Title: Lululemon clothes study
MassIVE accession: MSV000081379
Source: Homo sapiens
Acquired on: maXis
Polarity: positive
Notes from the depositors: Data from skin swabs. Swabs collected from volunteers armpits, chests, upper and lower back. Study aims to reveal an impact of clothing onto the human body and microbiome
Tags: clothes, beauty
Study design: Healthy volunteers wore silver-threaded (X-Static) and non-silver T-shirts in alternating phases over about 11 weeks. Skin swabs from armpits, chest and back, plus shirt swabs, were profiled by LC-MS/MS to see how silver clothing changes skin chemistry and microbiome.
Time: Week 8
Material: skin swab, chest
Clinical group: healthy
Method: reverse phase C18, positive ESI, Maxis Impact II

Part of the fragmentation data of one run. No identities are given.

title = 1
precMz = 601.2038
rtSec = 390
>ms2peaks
106.037/5.44
119.087/5.44
131.091/5.82
189.126/6.38
233.074/17.08
265.155/6.94
291.205/5.63
316.300/5.63
331.159/6.19
381.095/18.95
382.090/5.82
406.191/6.00
415.250/7.32
429.337/6.00
440.283/5.82
479.160/10.69
518.392/8.44
568.264/6.38
598.312/7.88
599.318/6.94
599.388/6.00
601.203/100.00

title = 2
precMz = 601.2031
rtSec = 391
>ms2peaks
125.136/12.94
135.132/10.59
177.096/12.16
191.103/12.55
227.122/16.08
233.075/19.21
239.147/14.51
285.207/11.77
287.127/10.59
326.234/14.12
333.409/10.98
335.215/11.77
381.091/25.49
393.231/12.94
415.256/18.82
433.763/14.12
441.282/12.16
479.164/15.30
523.284/13.33
568.378/11.37
583.441/11.77
601.203/100.00

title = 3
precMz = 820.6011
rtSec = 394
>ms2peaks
85.067/21.47
89.054/46.31
167.071/20.13
173.137/21.47
249.149/20.80
256.230/20.13
257.258/35.57
291.186/20.13
351.232/20.13
421.269/26.17
468.326/21.47
479.285/20.13
483.300/20.80
485.263/22.81
523.315/20.80
597.336/21.47
662.413/22.81
679.498/23.49
715.459/20.80
737.508/21.47
817.540/26.86
820.605/100.00

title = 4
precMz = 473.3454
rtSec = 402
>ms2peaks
89.060/19.60
107.074/16.35
119.087/20.91
133.096/28.76
143.102/24.18
183.206/15.03
184.070/15.03
185.128/16.99
189.168/19.60
202.175/15.03
225.167/26.15
227.137/16.35
245.035/21.57
293.173/15.03
331.163/15.03
392.309/20.91
413.201/15.69
419.324/18.96
453.345/26.15
458.355/16.35
471.346/15.03
473.342/100.00

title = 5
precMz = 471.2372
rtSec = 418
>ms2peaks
97.099/4.94
133.093/5.28
142.935/4.43
151.091/5.79
170.124/5.28
177.109/5.79
195.118/8.86
196.130/5.11
263.110/6.48
303.229/5.62
307.226/5.45
308.221/5.96
347.260/4.94
374.222/6.81
391.281/5.62
391.342/7.50
392.356/5.79
457.852/5.79
468.222/4.77
468.304/4.77
469.356/5.11
471.237/100.00

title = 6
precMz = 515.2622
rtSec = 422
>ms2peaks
109.101/4.15
149.140/4.72
175.112/3.29
183.175/3.86
205.203/4.01
217.122/3.29
241.059/3.72
267.243/3.86
333.234/4.72
345.164/3.43
347.262/3.58
353.259/3.29
390.058/4.01
391.278/4.29
395.320/5.01
435.359/5.01
436.317/4.01
437.404/3.86
471.276/6.01
495.341/5.44
513.354/6.15
515.266/100.00

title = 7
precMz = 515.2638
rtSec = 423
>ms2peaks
89.062/6.62
133.085/10.60
142.942/3.58
201.127/3.84
238.090/3.58
239.147/8.61
242.170/3.71
249.143/4.10
262.091/4.77
286.290/3.58
303.229/3.84
321.252/4.37
347.262/4.77
391.278/8.61
395.305/4.90
411.312/4.90
422.292/4.10
435.306/5.43
435.371/6.76
436.380/8.48
513.361/4.10
515.265/100.00

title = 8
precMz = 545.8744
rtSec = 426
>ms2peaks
107.072/55.19
113.129/48.27
133.087/77.62
137.091/58.64
151.110/62.06
155.167/53.46
158.095/53.46
173.098/53.46
177.113/100.00
191.181/50.00
194.111/53.46
215.127/58.64
223.145/56.92
232.135/51.73
241.156/55.19
255.143/55.19
285.279/55.19
327.296/63.79
378.222/50.00
439.373/58.64
543.164/55.19
545.873/55.19

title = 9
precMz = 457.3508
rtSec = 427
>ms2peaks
85.095/8.45
89.064/11.15
97.103/9.46
113.131/10.47
133.080/10.81
177.116/11.82
200.069/8.45
277.214/8.45
287.014/9.46
290.157/8.45
320.171/9.46
328.249/9.12
333.244/9.80
351.698/10.81
377.213/10.47
416.252/12.16
437.319/8.45
437.382/9.46
455.344/9.12
455.419/8.45
455.771/9.12
457.349/100.00

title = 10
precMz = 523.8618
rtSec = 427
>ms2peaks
89.062/92.87
113.133/48.22
133.087/100.00
176.959/78.56
178.116/48.22
189.040/66.06
192.981/50.00
197.229/55.37
209.112/60.69
233.059/60.69
312.221/48.22
329.224/50.00
329.293/50.00
349.186/51.81
375.193/87.50
399.275/55.37
403.223/55.37
427.282/57.13
499.310/50.00
515.356/50.00
515.865/64.31
523.856/58.94

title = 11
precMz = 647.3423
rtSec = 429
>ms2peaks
117.092/2.04
157.101/1.79
195.128/2.36
198.049/1.79
229.199/1.92
332.190/1.92
367.296/1.98
403.256/1.92
483.367/2.11
525.362/2.11
527.393/14.64
528.396/4.28
529.394/1.98
530.289/3.00
543.382/2.49
544.389/1.85
567.390/2.43
567.453/2.43
585.211/2.17
609.410/2.11
645.326/1.92
647.342/100.00

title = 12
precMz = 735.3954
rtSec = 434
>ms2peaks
113.061/1.11
163.153/1.21
277.047/1.08
284.169/1.05
391.269/1.40
415.248/1.05
419.223/1.24
427.363/0.95
435.265/1.24
550.335/1.21
559.295/1.02
571.423/1.56
615.440/9.03
616.445/3.18
633.459/1.72
634.459/2.13
635.459/3.75
635.540/0.95
655.494/2.29
731.960/1.50
732.463/1.15
735.393/100.00

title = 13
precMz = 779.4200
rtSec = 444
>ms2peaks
165.087/4.32
180.176/4.68
252.138/5.40
260.941/5.40
265.260/4.86
420.269/5.58
505.385/5.04
527.400/5.04
533.344/5.22
553.247/4.68
571.438/4.86
581.191/5.22
659.472/10.81
660.464/11.17
671.920/4.68
677.471/4.50
689.524/4.68
776.502/4.50
776.599/5.40
777.396/5.04
777.535/4.50
779.423/100.00

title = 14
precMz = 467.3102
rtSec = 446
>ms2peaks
83.086/14.28
89.060/21.42
133.086/24.21
155.088/14.28
177.113/13.89
188.099/11.90
222.150/12.70
232.126/13.49
276.160/13.10
283.241/14.28
304.750/11.90
307.205/16.27
349.033/15.08
351.176/13.89
351.207/26.98
413.281/12.70
416.776/13.89
431.384/12.70
456.317/18.65
456.818/11.90
464.246/13.10
467.311/100.00

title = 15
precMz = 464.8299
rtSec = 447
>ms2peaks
89.060/100.00
99.113/17.61
107.068/17.61
133.086/41.46
139.142/19.69
151.098/19.69
155.098/21.77
159.096/17.61
177.112/52.83
193.150/19.17
199.121/19.69
217.101/25.39
221.148/18.65
232.129/19.17
287.152/20.20
333.191/37.30
351.198/64.75
359.754/19.69
377.209/19.69
416.277/20.20
456.318/32.64
464.832/33.15

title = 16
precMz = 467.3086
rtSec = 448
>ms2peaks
89.059/10.27
133.085/7.86
134.093/4.98
144.075/6.45
177.112/6.22
188.104/6.61
199.126/3.11
232.128/3.97
255.271/4.20
283.176/3.27
333.194/4.82
351.200/6.92
351.701/6.38
385.250/3.58
422.247/3.81
437.241/3.97
456.318/7.46
456.823/6.69
457.818/3.34
464.830/4.12
465.332/3.66
467.310/100.00

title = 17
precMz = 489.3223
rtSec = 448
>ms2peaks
85.103/21.02
113.130/23.19
133.082/20.29
169.199/26.10
177.110/24.63
203.018/23.19
209.112/17.40
260.115/21.02
333.183/23.91
344.324/22.46
345.249/21.02
370.214/21.02
373.209/19.57
391.348/24.63
413.324/27.54
423.246/23.91
437.240/25.37
438.795/22.46
456.818/20.29
478.335/18.12
481.263/23.19
489.319/100.00

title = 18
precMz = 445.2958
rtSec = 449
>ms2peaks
85.102/3.88
89.062/12.82
127.154/4.31
133.087/8.94
166.092/3.88
173.128/4.10
178.113/3.67
188.102/7.76
199.129/3.88
210.110/4.53
220.075/3.99
259.114/3.99
329.184/7.54
329.691/4.53
359.759/3.77
377.208/3.88
391.187/4.10
434.316/6.90
434.805/5.28
438.245/4.42
443.316/7.11
445.296/100.00

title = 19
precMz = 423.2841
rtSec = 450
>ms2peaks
85.100/8.29
89.061/15.71
91.063/7.71
127.154/7.14
133.085/14.00
134.086/9.14
169.194/7.43
177.120/8.00
199.124/10.00
221.134/9.72
270.901/9.72
307.680/9.72
309.205/7.14
331.200/6.85
333.182/8.57
343.327/9.72
351.818/10.86
405.370/8.29
415.229/8.29
415.306/7.43
421.275/9.43
423.283/100.00

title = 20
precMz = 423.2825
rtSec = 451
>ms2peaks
83.089/23.88
89.060/20.15
99.118/23.88
151.093/23.13
166.094/18.65
212.089/14.93
260.095/17.16
277.206/20.90
296.908/16.42
307.170/16.42
307.680/27.61
309.149/16.42
313.139/27.61
316.379/15.67
326.962/14.93
372.254/19.40
393.205/20.90
413.295/16.42
420.271/26.86
421.279/20.90
421.337/20.15
423.283/100.00

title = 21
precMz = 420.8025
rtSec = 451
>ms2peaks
85.102/53.32
133.088/100.00
163.074/55.57
165.130/44.43
199.148/60.01
219.100/39.99
225.942/42.21
229.090/64.45
235.146/46.66
289.166/55.57
307.166/68.90
308.130/33.33
315.229/37.77
339.232/46.66
340.292/48.88
377.204/46.66
401.278/42.21
405.377/53.32
418.245/57.76
419.243/55.57

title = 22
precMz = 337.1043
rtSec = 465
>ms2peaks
114.063/11.58
242.814/9.15
261.249/14.03
272.330/15.25
307.264/15.25
335.183/20.73
337.106/100.00

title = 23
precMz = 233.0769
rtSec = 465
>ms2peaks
123.084/27.20
191.092/21.92
205.094/16.66
213.940/21.92
216.054/21.92
233.079/100.00

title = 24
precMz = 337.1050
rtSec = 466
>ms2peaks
83.022/22.22
194.139/29.64
292.008/16.66
315.307/16.66
319.280/17.59
322.269/25.93
335.156/37.96
337.104/100.00

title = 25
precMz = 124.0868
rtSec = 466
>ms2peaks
123.093/36.13
124.034/20.64
124.068/18.07
124.088/100.00

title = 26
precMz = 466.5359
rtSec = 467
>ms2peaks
187.013/21.90
197.013/17.75
231.117/18.93
251.139/9.47
251.161/13.01
282.149/13.61
319.166/11.83
324.181/12.43
329.957/10.65
386.305/10.06
391.335/6.51
404.324/14.20
447.417/13.01
449.386/16.56
451.288/8.87
451.394/11.83
455.375/11.83
457.733/8.28
466.535/100.00

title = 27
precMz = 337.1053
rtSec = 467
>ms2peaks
97.063/13.11
171.979/16.39
193.158/9.84
199.138/15.30
305.163/13.11
318.195/7.65
318.849/11.47
319.266/10.93
333.843/6.56
335.180/15.84
337.108/100.00

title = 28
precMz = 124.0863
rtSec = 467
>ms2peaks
96.061/24.28
124.086/100.00

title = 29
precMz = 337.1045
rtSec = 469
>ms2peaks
268.290/14.37
291.164/8.62
297.145/10.35
319.147/10.92
320.914/13.79
324.747/8.04
335.223/13.22
337.101/100.00

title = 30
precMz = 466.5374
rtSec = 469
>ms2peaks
206.860/9.91
225.250/8.62
257.982/7.33
294.924/8.62
309.285/9.05
312.991/6.90
333.224/11.64
375.202/7.33
421.721/5.17
424.289/8.19
449.360/10.78
461.283/4.31
464.244/6.46
466.536/100.00

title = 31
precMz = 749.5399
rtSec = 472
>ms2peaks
169.097/4.32
207.143/3.97
233.189/5.53
276.229/3.97
307.141/3.97
314.313/3.80
393.228/3.80
436.306/5.70
451.109/5.01
531.742/5.53
537.299/5.87
579.288/3.80
587.267/6.22
629.464/7.60
631.459/4.84
649.476/4.14
689.499/5.18
699.992/4.32
745.588/8.29
746.657/4.14
747.478/3.63
749.535/100.00

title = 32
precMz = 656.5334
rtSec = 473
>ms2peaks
89.061/25.59
99.080/18.60
127.142/19.38
133.089/43.41
141.162/23.25
158.072/28.69
171.110/19.38
175.137/35.67
177.111/29.47
186.120/22.49
195.094/18.60
223.255/24.04
225.260/18.60
313.313/20.15
415.284/23.25
419.221/18.60
489.424/24.04
575.407/27.91
622.480/24.80
639.502/24.80
640.500/44.19
656.529/100.00

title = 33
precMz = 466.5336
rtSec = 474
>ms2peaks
129.058/15.61
217.141/12.19
240.872/6.83
254.190/11.22
267.145/15.61
292.198/12.68
340.681/12.68
363.051/15.12
400.364/6.83
419.287/10.73
424.736/9.27
433.685/5.85
448.342/8.29
449.376/14.15
451.392/9.27
463.673/6.34
464.303/10.73
466.531/100.00

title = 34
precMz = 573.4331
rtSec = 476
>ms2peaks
134.089/4.91
173.991/3.33
197.981/3.49
218.067/3.49
224.206/3.96
265.931/2.54
327.751/3.64
331.221/3.49
337.079/4.28
347.286/3.96
365.131/2.85
387.292/3.49
395.083/2.69
426.229/4.12
434.969/2.69
467.365/4.60
533.347/3.01
536.991/3.01
552.693/4.28
553.454/7.29
570.480/4.91
573.437/100.00

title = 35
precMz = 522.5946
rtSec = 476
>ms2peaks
87.053/10.44
133.090/18.87
162.906/9.64
163.107/9.64
173.075/8.84
184.075/11.65
214.115/7.63
225.101/14.86
239.089/12.45
254.108/7.23
283.177/9.64
289.241/8.03
293.214/10.85
321.169/9.23
338.103/6.83
384.276/7.63
385.726/9.64
507.423/11.24
508.417/8.84
508.444/12.85
520.278/13.26
522.594/100.00

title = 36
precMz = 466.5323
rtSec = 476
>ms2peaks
161.099/11.81
177.120/12.21
179.151/5.12
221.868/4.33
242.278/7.87
278.056/12.21
285.316/3.54
294.091/8.27
300.164/7.48
380.274/4.72
395.368/9.84
402.408/12.60
451.368/5.51
466.534/100.00

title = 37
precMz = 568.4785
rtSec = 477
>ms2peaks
133.087/22.33
177.112/25.90
190.901/29.47
221.145/16.97
283.311/25.00
295.165/16.97
311.106/22.33
313.309/24.11
327.146/25.90
327.214/17.86
328.195/18.75
339.273/16.08
357.353/21.42
384.808/17.86
507.428/18.75
539.491/21.42
551.010/17.86
551.407/33.03
551.455/100.00
552.460/20.53
552.502/17.86
568.479/68.75

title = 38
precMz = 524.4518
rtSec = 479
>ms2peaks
126.054/16.08
133.086/19.64
189.165/13.70
190.903/11.90
239.123/19.64
283.170/11.90
299.357/13.70
338.103/10.12
384.944/10.71
406.746/11.31
419.382/16.08
455.239/12.50
484.666/12.50
485.381/16.66
507.418/11.31
507.426/23.80
507.503/10.71
508.430/30.35
508.814/16.08
522.596/100.00
522.664/18.46
524.454/34.52

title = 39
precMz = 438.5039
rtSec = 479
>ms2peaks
151.101/17.40
242.287/15.53
287.290/10.56
291.223/13.05
383.328/11.18
419.382/13.05
420.398/13.05
436.386/11.18
438.504/100.00

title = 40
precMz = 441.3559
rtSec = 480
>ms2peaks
97.032/11.88
174.075/16.86
186.864/2.30
207.159/8.43
211.168/9.20
229.060/14.56
233.086/9.96
362.203/11.88
394.193/4.60
394.933/6.13
421.723/8.81
424.471/11.11
438.515/14.56
439.502/23.38
441.355/100.00

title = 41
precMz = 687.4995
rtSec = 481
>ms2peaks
99.081/17.94
133.084/18.59
175.112/18.59
175.138/14.75
182.084/23.07
215.148/16.03
217.142/14.75
233.181/16.66
297.091/15.38
327.971/14.75
348.156/21.15
381.786/16.03
399.247/14.10
453.322/14.75
546.410/15.38
613.461/14.10
625.830/14.10
667.307/19.87
668.491/21.79
685.504/14.75
685.736/16.03
687.494/100.00

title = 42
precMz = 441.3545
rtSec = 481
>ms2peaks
128.081/15.92
180.907/7.01
209.078/12.10
229.193/12.74
241.167/16.56
257.108/17.20
284.768/3.82
310.176/10.19
324.809/11.46
372.874/10.83
388.819/7.64
396.756/17.83
399.789/12.10
425.305/15.28
436.096/8.92
438.032/9.55
438.407/7.64
438.501/24.84
439.241/12.10
439.506/71.34
439.847/14.01
441.360/100.00

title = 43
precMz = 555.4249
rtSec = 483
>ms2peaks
190.889/8.96
195.147/19.81
218.140/7.55
227.853/14.15
253.994/15.56
254.117/8.02
286.241/10.38
299.202/8.96
303.922/7.55
375.215/10.38
472.364/15.10
502.214/9.91
503.313/9.91
534.437/8.96
552.272/12.73
552.450/8.96
552.482/9.91
552.642/9.91
553.332/18.40
553.428/8.49
553.681/10.85
555.423/100.00

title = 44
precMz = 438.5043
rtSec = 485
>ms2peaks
162.912/9.74
173.052/15.38
175.143/13.84
231.163/15.38
243.212/12.30
309.198/14.36
323.006/11.28
343.763/8.72
422.349/8.20
435.992/4.61
436.258/14.36
438.503/100.00

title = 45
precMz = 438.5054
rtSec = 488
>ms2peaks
173.148/27.73
175.119/19.32
190.062/18.48
195.072/25.22
240.872/17.65
242.284/17.65
267.154/26.88
307.065/15.12
338.165/14.28
339.287/11.77
407.839/19.32
412.821/21.01
419.300/10.93
419.451/14.28
423.331/10.08
435.114/12.61
438.504/100.00

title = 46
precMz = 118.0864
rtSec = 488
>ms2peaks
96.056/4.96
118.086/100.00

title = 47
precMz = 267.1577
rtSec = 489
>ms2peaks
82.951/18.12
91.056/12.08
139.111/16.11
166.801/4.03
210.121/11.41
237.184/23.49
267.158/100.00

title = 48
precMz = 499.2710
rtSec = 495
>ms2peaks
136.102/25.59
137.133/17.05
170.031/18.60
173.159/30.22
192.113/17.83
193.096/32.57
217.074/11.63
233.177/20.94
281.965/18.60
345.236/10.85
395.344/20.15
397.326/8.53
398.848/17.83
399.333/13.18
419.375/17.83
421.811/11.63
422.769/16.28
432.769/24.04
445.800/8.53
456.199/17.05
497.392/12.40
499.266/100.00

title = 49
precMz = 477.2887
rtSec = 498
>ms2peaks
82.952/17.97
90.976/18.75
199.110/14.06
215.833/4.69
263.870/19.53
335.148/9.38
365.193/22.66
397.331/100.00
398.335/45.31
475.452/8.59
477.289/52.34

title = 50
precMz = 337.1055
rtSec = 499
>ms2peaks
100.036/16.94
258.863/16.94
294.231/11.30
320.212/6.78
322.318/11.87
333.945/10.74
334.873/6.78
335.154/14.12
335.256/9.04
337.103/100.00

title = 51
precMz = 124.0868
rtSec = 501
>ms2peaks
123.091/14.75
123.972/13.83
124.035/15.67
124.060/11.06
124.086/100.00

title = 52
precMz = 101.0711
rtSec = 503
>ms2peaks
101.072/100.00

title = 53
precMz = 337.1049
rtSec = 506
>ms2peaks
97.065/15.61
97.104/12.68
153.092/17.08
169.035/18.05
170.156/14.64
181.193/10.24
225.110/12.68
226.211/13.17
237.214/9.27
262.261/12.68
270.982/11.71
271.120/9.27
279.193/12.19
292.032/6.34
293.852/7.32
296.329/9.75
303.308/8.29
319.283/14.64
321.300/11.71
335.180/26.34
335.264/7.81
337.106/100.00

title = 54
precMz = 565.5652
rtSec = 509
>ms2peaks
100.118/23.77
133.087/18.03
217.086/18.85
251.130/31.15
281.297/23.77
282.193/25.42
282.273/31.15
282.317/22.95
283.278/18.85
299.308/37.70
309.336/25.42
310.311/100.00
311.309/26.22
327.312/15.58
327.349/31.96
339.361/17.21
464.417/15.58
485.307/20.50
485.384/100.00
486.383/43.43
518.836/18.03
519.848/18.03

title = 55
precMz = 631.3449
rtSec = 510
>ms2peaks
80.947/71.45
155.070/62.86
173.159/54.30
219.071/45.70
221.071/48.58
233.177/71.45
241.101/60.01
248.234/74.29
281.136/60.01
287.837/51.42
307.121/57.14
311.830/57.14
356.062/57.14
417.179/68.57
422.745/94.25
448.298/74.29
551.365/77.13
551.449/71.45
584.877/100.00
600.449/54.30
628.981/97.16
629.487/57.14

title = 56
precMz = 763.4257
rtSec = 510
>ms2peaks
99.081/19.25
117.092/15.53
175.129/18.02
243.016/16.15
263.123/18.63
265.104/15.53
283.150/17.40
396.724/14.90
419.321/19.25
434.267/17.40
438.285/19.25
447.295/15.53
447.366/16.77
505.330/14.90
525.854/17.40
643.377/23.61
643.469/22.99
667.023/19.25
738.523/19.25
760.842/15.53
761.622/16.77
763.427/100.00

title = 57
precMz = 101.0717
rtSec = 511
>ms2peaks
101.071/100.00
101.181/9.38

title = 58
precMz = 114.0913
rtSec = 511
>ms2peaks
111.517/32.74
114.093/100.00

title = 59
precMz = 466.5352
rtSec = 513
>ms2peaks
101.058/5.65
128.083/5.22
181.121/4.78
185.879/5.22
197.136/5.65
223.089/6.09
252.859/5.22
291.213/3.26
323.113/5.22
325.160/5.65
393.936/3.26
419.248/3.48
426.031/3.26
431.859/5.22
434.305/3.26
447.417/6.30
449.381/5.65
451.119/5.87
460.071/4.13
463.014/2.83
464.344/5.65
466.534/100.00

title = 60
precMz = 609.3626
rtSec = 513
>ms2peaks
296.158/13.87
302.833/11.88
308.813/19.80
327.261/10.39
328.346/10.39
337.093/13.37
351.355/11.88
365.136/8.42
380.841/19.80
427.303/14.86
482.245/11.88
529.410/100.00
529.592/14.86
529.780/8.42
530.410/41.09
531.409/20.79
545.377/9.90
562.357/14.86
562.853/12.87
606.383/11.88
606.692/8.91
607.428/9.90

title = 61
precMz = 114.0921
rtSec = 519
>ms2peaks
114.071/19.64
114.092/100.00

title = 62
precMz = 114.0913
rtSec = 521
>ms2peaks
114.029/19.82
114.092/100.00

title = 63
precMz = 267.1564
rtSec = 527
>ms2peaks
226.250/17.65
233.235/19.32
248.178/15.12
267.156/100.00
